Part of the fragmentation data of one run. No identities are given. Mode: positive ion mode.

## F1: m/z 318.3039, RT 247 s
**Tall, 20-100%** 68.0537 102.0799 107.0788 110.0599 117.0602 133.9805 136.9957 143.9922 145.1453 191.0735 245.0643 247.0241 256.2576 257.0775 257.2604 283.0599 292.9320 316.3198

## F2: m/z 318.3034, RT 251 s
**Tall, 20-100%** 256.2599 318.2992
**Medium, 5-20%** 102.0839 105.0259 110.0663 167.1108 171.0665 196.0979 212.2328 226.0210 248.0386 254.8688 256.0072 256.9025 257.2609 260.7916 300.2928 301.2930

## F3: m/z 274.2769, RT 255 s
**Tall, 20-100%** 102.0840 106.0793 107.0727 111.0873 115.0455 128.9822 135.0698 158.0023 176.9767 213.2316 253.1088 255.2054 256.2076 256.2597 257.2592 257.2915 257.9014 261.1321

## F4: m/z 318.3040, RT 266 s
**Tall, 20-100%** 102.0834 171.9992 256.2600 257.2631
**Medium, 5-20%** 103.0896 106.0847 112.0835 153.0007 161.0555 188.1313 197.0797 210.9224 212.2361 240.2729 254.7289 258.8319 300.2882 316.3161

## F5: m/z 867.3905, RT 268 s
**Tall, 20-100%** 453.1656 454.1670
**Medium, 5-20%** 195.9531 237.0980 388.1559 418.1551 435.2093 451.3322 456.1737 461.2287 486.2426 609.8474 613.2717 626.3179 708.7012 740.6029 790.4518 806.3833

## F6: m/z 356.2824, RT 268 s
**Tall, 20-100%** 88.0670 103.0271 110.0705 116.0658 120.0760 123.0771 127.1047 175.1422 179.9457 194.0639 237.0643 252.1288 276.1672 292.8984 317.0551 340.2503 340.3604 356.2778

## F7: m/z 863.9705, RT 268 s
**Tall, 20-100%** 372.2207 453.1677 454.1783 455.1813
**Medium, 5-20%** 165.0545 223.0903 293.2049 388.1363 416.1234 437.1855 462.8366 601.5334 727.8911 738.3577 766.3017 777.0898 789.3838 797.9199

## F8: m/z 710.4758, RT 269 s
**Tall, 20-100%** 437.1905 438.1956
**Medium, 5-20%** 296.2542 439.1940
**Short, 0-5%** 159.0871 183.1141 216.1439 305.1421 381.4197 396.4782 404.2448 436.8916 455.1895 493.2650 546.2991 620.0993 620.3173 639.4305

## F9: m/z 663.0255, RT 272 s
**Tall, 20-100%** 131.0627 156.0776 217.1308 235.1019 256.1535 437.1903 451.2041 468.7533 475.2368 515.2473 537.9010 542.2564 554.4719 593.2374 647.3195 657.3538 658.6755 663.0173

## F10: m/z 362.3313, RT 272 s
**Tall, 20-100%** 98.9860 132.0956 176.1203 214.0256 221.2013 225.0916 256.2623 269.0619 277.1532 291.2729 300.2840 301.2860
**Medium, 5-20%** 146.1178 215.0747 239.2533 256.8896 293.0719 339.2234

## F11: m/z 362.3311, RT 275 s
**Tall, 20-100%** 114.0812 146.1113 256.2610 300.2862 362.3268
**Medium, 5-20%** 103.0855 118.0589 127.1148 194.0884 194.1328 200.9359 212.2307 214.2553 232.0667 254.9001 301.2932 343.0925 343.3394

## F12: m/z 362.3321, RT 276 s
**Tall, 20-100%** 102.0820 124.9492 132.0947 146.1129 149.0156 187.0604 194.1330 195.0238 195.1350 226.0029 241.8669 251.1124 256.2622 300.2871 301.2947 345.1596
**Medium, 5-20%** 97.9592 274.2757

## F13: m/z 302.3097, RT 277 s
**Tall, 20-100%** 102.0842 106.0808 118.0549 119.0796 124.1168 132.0189 163.0467 172.0229 175.0132 178.9355 218.2083 258.2693 264.0211 282.9132 284.2887 286.7006 287.1472 292.8509

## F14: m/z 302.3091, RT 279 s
**Tall, 20-100%** 102.0854 106.0797 111.0350 113.0547 114.9922 118.0819 137.0017 162.0191 182.1087 184.0685 190.7742 193.9530 197.0297 242.9082 254.9261 255.9977 256.2556 284.2944

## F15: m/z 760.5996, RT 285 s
**Tall, 20-100%** 184.0688
**Medium, 5-20%** 102.0780 120.0737 124.9959 173.0314 175.1024 185.0673 203.0766 248.0822 311.8684 340.2731 341.2820 437.1877 449.1986 481.2362 532.2539 613.3154 760.5918

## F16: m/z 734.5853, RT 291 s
**Tall, 20-100%** 184.0673 437.1921
**Medium, 5-20%** 120.0716 133.9069 170.0598 173.1178 175.0788 185.0696 215.1405 237.0029 246.1433 260.1011 260.2038 323.2131 324.2881 404.3008 525.3049 667.8881

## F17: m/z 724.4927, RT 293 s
**Tall, 20-100%** 437.1913 438.1955
**Medium, 5-20%** 136.8863 171.1079 184.0709 188.0112 189.1505 202.9094 227.1768 263.1614 296.2615 304.1277 308.0645 309.1234 320.1584 437.2739 439.2039 453.1623

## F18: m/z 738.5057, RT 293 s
**Tall, 20-100%** 184.0671 437.1906 438.1912
**Medium, 5-20%** 143.1102 152.1553 185.0685 188.0822 198.0724 275.1099 302.1532 345.8658 438.0606 439.1951 440.1827 462.7248 596.1868 613.3153 675.4363

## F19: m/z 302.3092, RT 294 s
**Tall, 20-100%** 102.0820 106.0802 107.0830 113.0488 115.9735 124.9937 128.9799 136.0728 136.9282 141.0588 152.9466 222.1342 235.9961 256.2585 258.2784 269.9207 284.2908 285.1761

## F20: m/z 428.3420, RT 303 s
**Tall, 20-100%** 91.0476 115.0477 119.0777 133.0564 135.0743 181.0898 187.0986 199.9644 204.0903 243.1063 267.1042 294.1595 306.1750 327.0518 338.2714 367.0834 378.2132 425.1572

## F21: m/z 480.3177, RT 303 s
**Tall, 20-100%** 107.9206 124.0081 184.0676 189.0878 197.0994 216.0387 216.0679 233.0743 242.1301 267.2668 304.8952 310.3142 337.2730 339.2856 340.2906 341.3117 448.1707 477.3080

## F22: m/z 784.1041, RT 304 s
**Tall, 20-100%** 368.3116 369.3116 437.1923
**Medium, 5-20%** 161.0885 184.0719 216.0943 362.2924 367.1597 370.3077 389.3051 454.1969 591.3105 603.5295 669.8230 679.8650 700.0994 702.7972 726.8660

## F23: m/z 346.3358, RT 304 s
**Tall, 20-100%** 284.2921 285.2925 328.3181 329.3190
**Medium, 5-20%** 102.0885 114.0915 147.1105 162.9398 176.1257 180.9560 186.0986 210.2240 245.1239 252.2679 264.1710 284.0085 304.1593 319.0954

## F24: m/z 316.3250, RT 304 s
**Tall, 20-100%** 77.9702 102.0801 106.0788 112.0394 129.0931 146.1155 167.1109 207.9828 212.2307 215.9277 237.0552 256.2585 257.2647 275.1301 277.0972 300.2890 314.3050 314.3438

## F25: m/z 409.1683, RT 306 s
**Tall, 20-100%** 106.0622 127.0778 129.9853 134.0221 178.1168 209.0975 214.9551 224.9544 226.9222 243.1528 252.1951 289.1175 294.0265 312.2764 320.2997 322.2304 342.2386 378.2790

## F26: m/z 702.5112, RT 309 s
**Tall, 20-100%** 184.0699 217.1310 288.2868 289.2883 437.1884 526.4688
**Medium, 5-20%** 132.1012 136.0711 140.0636 147.1105 214.1568 258.1510 288.3309 344.8385 370.2084 470.2021 518.3248 525.8254

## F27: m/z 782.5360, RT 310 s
**Tall, 20-100%** 184.0631 368.3116 369.3146 437.1929
**Medium, 5-20%** 187.0987 205.1861 315.1768 333.9566 342.2608 358.0336 467.7161 470.2409 547.3231 599.4907 621.8697 639.5637 689.7051 713.8375

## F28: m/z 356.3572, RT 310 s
**Tall, 20-100%** 106.0778 110.0622 119.0796 130.0420 146.9874 149.1251 159.1174 176.1494 181.0925 199.0596 221.0979 230.1314 255.1517 271.9285 284.1191 338.3453 353.3060 356.3604

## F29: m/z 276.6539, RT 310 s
**Tall, 20-100%** 89.1064 129.0999 149.0159 156.0379 158.0375 162.9194 172.9479 184.0666 195.2103 208.1349 213.0343 219.2086 223.0309 225.1702 254.9896 255.1008 256.2567 274.2672

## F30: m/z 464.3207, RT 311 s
**Tall, 20-100%** 109.0979 142.0177 144.0975 173.1232 184.0700 217.1984 245.1301 252.2550 264.2732 266.2855 273.0024 282.2766 292.2923 293.2970 298.9907 310.3069 316.2090 400.3743

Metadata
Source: Homo sapiens
Instrument: maXis
Extract: ethyl acetate then methanol
Clinical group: cystic fibrosis
Material: sputum
Project: Old Sputum Longitudinal
Tags: CF sputum
